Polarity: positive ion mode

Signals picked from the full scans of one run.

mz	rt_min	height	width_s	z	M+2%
245.192	3.86	2.2e2	3	-	-
613.150	3.86	1.6e2	7	1	-
580.142	3.86	1.6e2	4	-	-
1742.462	3.86	1.3e2	3	-	-
579.142	3.86	1.2e2	6	-	-
1741.433	3.86	8.5e1	5	-	-
1145.310	3.87	2.4e2	2	1	-
566.163	3.88	3.1e3	3	1	6
547.153	3.89	2.0e2	4	-	-
614.434	3.92	1.5e2	3	-	-
1274.241	3.92	1.1e2	3	1	64
612.172	3.92	5.1e3	3	1	9
1221.325	3.92	4.2e2	2	-	-
449.113	3.92	3.7e2	3	-	-
610.159	3.92	2.7e2	4	-	-
1831.476	3.92	1.7e2	2	-	-
665.085	3.92	1.3e2	4	-	-
1223.330	3.92	1.0e2	2	-	-
643.158	3.93	1.7e2	5	1	-
609.147	3.93	1.7e2	5	-	-
664.082	3.93	1.6e2	5	-	-
515.143	3.93	6.9e1	3	-	-
627.158	3.93	6.5e1	4	-	-
787.208	3.95	6.9e1	5	-	-
757.222	3.97	1.2e2	3	-	-
422.167	3.97	1.4e2	4	-	-
291.179	3.97	7.9e1	3	-	-
595.171	3.99	7.0e2	3	-	-
337.062	4.00	1.9e2	5	1	-
652.817	4.03	2.3e2	3	1	-
209.158	4.03	8.7e1	3	-	-
245.189	4.04	2.5e2	3	-	-
547.151	4.05	1.7e2	4	1	-
566.163	4.06	2.4e3	4	-	-
957.150	4.06	8.6e1	2	-	-
340.076	4.08	1.0e3	3	-	-
730.057	4.08	2.4e2	3	1	-
727.215	4.08	1.9e2	4	1	-
677.146	4.08	1.6e2	2	-	-
1069.127	4.08	1.2e2	3	-	-
437.998	4.08	9.2e1	4	-	-
787.242	4.08	1.3e2	3	-	-
434.023	4.08	9.6e1	4	-	-
341.086	4.09	2.2e2	4	-	-
610.273	4.10	8.1e1	3	-	-
450.117	4.11	1.1e3	3	1	-
431.101	4.11	9.9e1	3	-	-
773.204	4.14	1.9e2	2	1	-
618.080	4.14	8.9e1	3	-	-
566.163	4.15	3.6e3	4	1	6
547.148	4.15	3.2e2	4	1	-
1693.470	4.15	1.3e2	3	-	-
587.140	4.15	6.9e1	4	-	-
1129.318	4.16	1.9e2	3	1	27
1182.221	4.16	8.6e1	3	1	-
592.120	4.16	8.1e1	2	-	-
237.192	4.25	8.8e1	3	-	-
596.175	4.28	4.9e3	4	1	9
433.118	4.28	4.5e2	3	1	-
649.089	4.28	1.7e2	4	1	-
597.417	4.28	1.7e2	2	-	-
1242.247	4.28	1.5e2	4	1	48
648.080	4.30	1.8e2	5	-	-
617.159	4.30	6.4e1	4	-	-
536.237	4.30	6.6e1	4	-	-
480.228	4.33	7.8e2	3	1	-
141.962	4.34	7.9e1	17	-	-
741.206	4.35	8.2e1	3	-	-
565.162	4.38	2.9e2	3	-	-
811.125	4.38	1.0e2	3	-	-
179.075	4.38	1.0e2	3	-	-
566.173	4.38	8.5e1	4	-	-
810.121	4.38	7.6e1	3	-	-
758.206	4.39	4.3e3	3	1	9
755.189	4.39	7.7e1	2	-	-
463.132	4.41	1.8e2	4	-	-
787.209	4.41	8.2e3	4	1	12
626.187	4.41	4.7e3	4	1	9
482.245	4.41	4.9e2	3	1	7
626.766	4.41	1.3e2	2	-	-
1412.388	4.41	1.0e2	3	-	-
819.202	4.41	8.2e1	3	-	-
678.098	4.43	1.3e2	3	-	-
679.100	4.43	1.1e2	5	1	-
1302.265	4.43	6.5e1	4	1	-
579.176	4.44	7.6e1	8	-	-
480.228	4.46	7.0e2	3	-	-
737.085	4.48	6.9e1	4	3	-
482.243	4.49	4.4e2	3	-	-
653.142	4.52	1.2e2	3	-	-
801.232	4.52	9.9e1	3	-	-
683.151	4.52	1.1e3	3	1	11
596.177	4.52	1.2e2	7	-	-
279.177	4.53	1.2e2	3	1	-
682.146	4.53	7.5e1	3	-	-
433.117	4.55	8.0e2	3	1	6
757.207	4.57	2.6e2	3	1	-
609.193	4.57	8.2e1	3	-	-
581.159	4.62	7.3e1	4	-	-
339.076	4.63	4.6e2	3	1	-
